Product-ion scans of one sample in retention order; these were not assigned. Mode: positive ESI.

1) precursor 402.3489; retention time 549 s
+++ 33-100%: 402.3495
++ 8-33%: 137.0590, 177.0901
+ 0-8%: 83.0864, 85.0962, 121.0626, 124.0519, 133.0849, 135.0823, 136.0499, 138.0661, 139.0711, 149.0908, 150.0454, 150.0676, 151.0762, 161.1104, 163.0765, 164.0269, 169.1954, 176.0849, 178.0903, 187.1158, 195.1234, 205.1629, 217.0928, 234.9832, 279.2347, 327.2081, 342.7817, 359.3022, 400.2683, 400.3144, 400.3867

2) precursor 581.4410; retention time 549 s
+++ 33-100%: 581.4394
+ 0-8%: 95.0830, 117.0892, 123.1173, 143.1049, 145.0827, 181.1545, 190.8977, 191.1803, 197.1516, 199.1690, 200.1206, 239.2082, 247.2417, 248.2412, 265.2538, 266.2348, 266.2635, 281.2735, 283.2694, 297.2763, 299.2730, 311.2994, 339.2888, 353.2755, 367.3541, 543.0757, 549.7441, 561.4876, 562.6050, 565.5764, 579.2006, 579.2319, 579.3496, 579.4688, 579.5427

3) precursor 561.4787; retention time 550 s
+++ 33-100%: 227.1997, 282.2786, 310.3102, 559.3834
++ 8-33%: 124.0858, 228.2063, 229.2072, 281.2963, 299.3056, 309.3270, 327.3316
+ 0-8%: 125.0953, 185.1389, 199.1627, 203.1733, 231.1584, 263.2393, 283.2688, 296.1240, 307.7491, 347.2041, 367.3566, 379.6522, 464.0585, 514.3802, 523.3666, 558.2056, 559.5306

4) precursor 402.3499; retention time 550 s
+++ 33-100%: 402.3497
++ 8-33%: 136.0526, 137.0583, 138.0649, 159.0799, 177.0936
+ 0-8%: 97.0997, 115.9653, 121.0620, 124.0530, 162.0645, 163.0457, 163.0729, 178.0872, 193.1555, 270.1449, 377.3284, 399.2979, 400.3178

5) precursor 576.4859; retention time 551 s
+++ 33-100%: 227.1994
++ 8-33%: 98.9818, 103.0426, 117.0905, 157.0053, 175.1262, 176.1313, 183.1782, 215.1477, 246.2208, 251.1844, 255.2223, 257.2224, 261.2614, 264.2666, 265.2508, 269.1667, 275.2341, 279.2452, 283.2604, 285.1861, 296.2609, 297.2785, 310.3153, 310.7238, 543.3756, 543.5182, 573.3959, 573.4331, 574.9408
+ 0-8%: 137.0573, 250.2394, 254.2502, 295.2195, 353.2301, 414.3408

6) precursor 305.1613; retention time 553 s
+++ 33-100%: 80.0476, 179.0861, 233.1863, 261.1855, 303.1488

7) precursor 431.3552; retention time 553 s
+++ 33-100%: 98.9835
++ 8-33%: 116.9947, 165.0893, 431.3523
+ 0-8%: 85.1025, 167.0672, 429.2831, 429.3657

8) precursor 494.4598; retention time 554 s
+++ 33-100%: 98.9837
++ 8-33%: 116.9967, 185.1302, 228.2303, 265.2592, 267.1759, 347.3327, 391.1974, 435.3573, 465.0788
+ 0-8%: 83.0865, 97.1015, 101.0598, 137.0560, 137.1293, 168.8687, 181.1255, 187.0352, 211.8985, 219.8727, 227.2056, 243.2812, 246.8078, 250.2535, 252.2659, 267.2720, 283.2622, 284.1697, 289.1939, 311.1732, 341.2900, 437.2569, 458.4811, 476.2534, 477.3874, 494.4623

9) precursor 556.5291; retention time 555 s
+++ 33-100%: 538.5141, 556.5338
++ 8-33%: 97.0991, 109.0995, 117.0895, 124.0903, 149.1348, 203.1270, 252.2677, 265.2604, 267.2331, 270.2775, 282.2827, 299.3061, 300.2684, 311.2798, 362.7567, 375.3940, 510.4142, 512.6922, 522.5145, 536.4927, 536.5286, 539.4510, 539.5246, 553.8409, 554.3626, 554.4230, 554.5233
+ 0-8%: 145.0830, 281.2667, 283.2678, 309.2758, 327.2101, 521.5013, 539.3666

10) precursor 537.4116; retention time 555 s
+++ 33-100%: 282.2784, 537.4151
++ 8-33%: 87.0470, 98.9884, 99.0777, 100.0748, 141.0500, 166.1022, 199.9047, 281.2968, 283.0241, 299.3058, 300.3172, 316.2448, 504.4861, 534.3936
+ 0-8%: 81.0291, 114.1247, 115.0755, 198.8975, 221.1476, 223.2075, 227.1975, 268.2741, 282.2398, 283.3038, 286.3150, 327.2008, 330.2659, 355.0813, 371.1032, 401.0068, 430.3191, 435.1961, 463.6733, 520.5721

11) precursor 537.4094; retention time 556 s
+++ 33-100%: 282.2830, 537.4117
++ 8-33%: 87.0435, 198.9053, 241.2689, 283.2780, 299.3029
+ 0-8%: 85.0960, 137.0565, 156.9972, 175.1339, 193.1318, 201.0704, 203.1296, 230.0638, 255.2472, 256.2438, 275.2752, 277.1955, 281.0526, 281.2717, 281.2957, 298.2035, 312.2526, 316.2397, 331.0714, 337.1928, 355.0718, 366.1710, 384.0533, 473.7899, 478.2895, 493.1985, 497.3694, 533.0870, 535.0023

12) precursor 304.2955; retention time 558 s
+++ 33-100%: 304.2968
++ 8-33%: 80.0501, 89.0595
+ 0-8%: 91.0560, 107.0697, 243.2594, 298.8709, 302.2148, 302.6829

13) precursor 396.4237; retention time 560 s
+++ 33-100%: 396.4213
++ 8-33%: 101.0578, 131.0706, 230.2330, 379.3619
+ 0-8%: 109.1055, 178.1167, 221.1599, 284.8084, 285.1259, 326.1233, 327.2585, 353.2341, 355.1592, 394.1168

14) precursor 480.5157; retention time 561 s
+++ 33-100%: 480.5159
++ 8-33%: 98.9843, 256.2663, 478.4355
+ 0-8%: 83.0854, 107.0836, 171.0850, 194.1147, 203.1269, 221.0930, 228.2346, 233.1909, 252.2317, 269.1713, 277.1786, 284.2937, 303.2250, 310.2800, 426.3392, 436.3593, 465.3738

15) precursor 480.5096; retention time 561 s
+++ 33-100%: 480.5130
++ 8-33%: 98.9849, 478.4311
+ 0-8%: 87.0415, 95.0839, 100.9869, 116.9937, 133.0847, 192.7949, 203.1259, 207.2115, 228.2333, 251.0406, 267.1633, 269.1035, 284.2888, 364.3714, 420.3711, 427.2567, 437.4323, 462.3786, 465.3866, 478.5005

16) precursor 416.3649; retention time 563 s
+++ 33-100%: 151.0753, 416.3672
++ 8-33%: 89.0612, 150.0668, 152.0790, 191.1072, 192.1078, 414.3262
+ 0-8%: 119.0841, 120.0892, 129.0525, 135.0814, 137.0630, 142.0518, 151.0374, 153.0853, 176.0805, 205.1280, 209.1370, 245.1850, 248.0298, 255.1836, 304.9247, 322.3054, 325.1395, 341.3187, 414.2872

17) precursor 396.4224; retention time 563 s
+++ 33-100%: 396.4198
+ 0-8%: 111.1159, 143.0874, 159.1126, 172.1698, 173.1731, 177.1583, 184.0733, 195.1156, 228.2388, 270.3186, 275.1158, 278.2141, 377.2385, 377.3403, 383.2364, 394.2202

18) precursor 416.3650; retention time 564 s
+++ 33-100%: 151.0752, 416.3651
++ 8-33%: 150.0675, 191.1052
+ 0-8%: 119.0805, 152.0794, 176.0811, 177.0939, 178.0946, 206.1287

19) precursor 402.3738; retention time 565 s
+++ 33-100%: 402.3752
++ 8-33%: 400.2678, 400.3056
+ 0-8%: 133.0993, 150.1307, 165.0863, 175.1416, 176.1477, 203.1609, 231.0166, 239.0656, 245.2167, 256.2076, 264.9268, 276.2298, 325.2534, 326.6851, 344.2285, 369.3456, 375.1705

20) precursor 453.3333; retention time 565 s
+++ 33-100%: 187.0346, 453.3393
++ 8-33%: 85.1017, 98.9832, 195.1192, 335.3458, 405.3641, 435.3875
+ 0-8%: 116.9948, 121.0253, 229.0810, 283.1669, 293.2871, 331.2356, 343.0086, 421.3607, 450.4486

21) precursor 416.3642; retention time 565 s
+++ 33-100%: 151.0749, 416.3653
++ 8-33%: 191.1067
+ 0-8%: 97.1013, 123.0797, 131.0864, 135.0797, 150.0683, 152.0787, 163.0732, 164.0856, 177.0900, 205.1198

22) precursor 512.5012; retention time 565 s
+++ 33-100%: 98.9856, 435.3575, 494.4899, 495.5095, 510.3983, 512.5063
++ 8-33%: 81.0680, 82.0719, 87.0448, 89.0613, 115.0768, 185.9494, 198.2252, 203.1929, 226.2510, 231.1570, 242.2494, 247.1489, 251.2886, 252.2623, 263.2272, 267.1689, 268.1751, 270.2739, 270.3076, 271.2750, 280.2931, 283.2668, 284.1827, 362.3449, 411.2695, 413.3391, 426.7963, 431.3546, 495.3934, 509.5765

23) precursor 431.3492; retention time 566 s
+++ 33-100%: 98.9836
++ 8-33%: 165.0888, 429.2894, 429.3714, 431.3512
+ 0-8%: 116.9924, 123.0786, 149.0976, 167.0677, 191.1069, 200.1203, 229.2668, 428.2946

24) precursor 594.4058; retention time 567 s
+++ 33-100%: 594.4050
++ 8-33%: 87.0434, 215.1417, 227.2002, 243.1203, 283.2574, 309.3315, 310.3094, 335.2571, 373.0901
+ 0-8%: 99.1157, 159.1413, 175.1285, 221.1383, 233.1626, 234.1690, 255.2330, 311.3212, 327.3296, 338.3324, 341.3643, 393.2140, 473.2963, 495.1339, 518.3125, 518.8599, 558.5701, 575.4070, 577.5138, 591.3577, 591.9479, 592.4683

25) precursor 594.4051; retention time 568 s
+++ 33-100%: 310.3114, 594.4066
++ 8-33%: 87.0426, 98.9865, 117.0892, 163.1500, 255.2345, 283.2629, 297.2714, 311.3027, 314.2791, 355.0829, 401.9688, 447.0883, 591.3604, 592.4143, 592.8660
+ 0-8%: 138.1360, 158.1092, 187.1487, 227.2016, 228.2014, 265.2528, 281.2450, 309.3230, 312.3052, 332.0092, 393.1738, 536.2557, 586.5106, 591.4985, 592.5872

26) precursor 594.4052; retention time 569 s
+++ 33-100%: 594.4028
++ 8-33%: 87.0450, 117.0878, 159.0496, 227.1962, 255.2305, 310.3152, 311.3142, 327.3374, 355.0667, 577.5144, 591.9308
+ 0-8%: 97.1021, 98.9818, 103.0384, 133.0759, 218.9414, 228.2121, 276.1819, 278.2226, 279.2231, 297.2797, 299.0616, 309.2759, 309.3286, 310.2672, 312.3321, 314.2762, 330.3374, 418.9972, 493.3872, 577.4461, 591.3824

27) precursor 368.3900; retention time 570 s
+++ 33-100%: 368.3915
++ 8-33%: 184.1915, 250.1068, 284.2959, 349.3202
+ 0-8%: 167.0550, 183.1876, 186.1723, 272.2440, 282.2729, 355.0727

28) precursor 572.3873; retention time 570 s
+++ 33-100%: 572.3920
++ 8-33%: 79.0615, 87.0406, 137.0503, 213.2074, 224.2438, 228.2183, 266.2859, 272.8940, 284.2480, 285.2552, 373.2171, 417.2517, 511.1116, 552.5356, 569.3222, 569.5304, 570.5395
+ 0-8%: 113.1354, 124.0861, 140.0654, 157.1194, 163.9157, 177.1122, 283.2577, 285.2935, 298.3036, 421.2192, 486.3336, 514.7178, 531.2545, 551.5129, 553.3790, 569.9159, 570.3653, 570.6133

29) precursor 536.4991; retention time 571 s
+++ 33-100%: 282.2793
++ 8-33%: 98.9835, 101.0736, 198.9039, 240.2644, 264.2625, 274.2761, 281.2946, 283.2834, 286.0143, 299.2977, 515.8362, 534.4831, 536.4964
+ 0-8%: 87.0449, 89.0573, 90.0633, 102.1219, 123.1175, 133.0834, 186.9244, 198.0266, 237.2538, 238.2461, 254.2422, 264.2413, 266.2565, 266.2840, 284.2923, 319.2173, 354.3796, 371.1093, 502.4955, 533.3076, 533.4325, 533.4787

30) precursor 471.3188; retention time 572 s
+++ 33-100%: 98.9837, 163.1522, 164.1075, 171.0086, 191.8987, 243.2906, 467.8205, 468.3673, 468.4146, 469.4079
++ 8-33%: 267.2275, 402.9738, 425.2681, 429.2789, 438.2874, 469.2540, 469.3079

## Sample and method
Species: Homo sapiens
Mass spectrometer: maXis
Study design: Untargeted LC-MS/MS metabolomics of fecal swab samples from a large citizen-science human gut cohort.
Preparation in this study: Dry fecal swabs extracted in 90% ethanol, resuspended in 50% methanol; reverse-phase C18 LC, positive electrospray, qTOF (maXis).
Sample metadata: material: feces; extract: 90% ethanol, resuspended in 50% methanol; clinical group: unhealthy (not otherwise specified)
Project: AmericanGut3K dataset
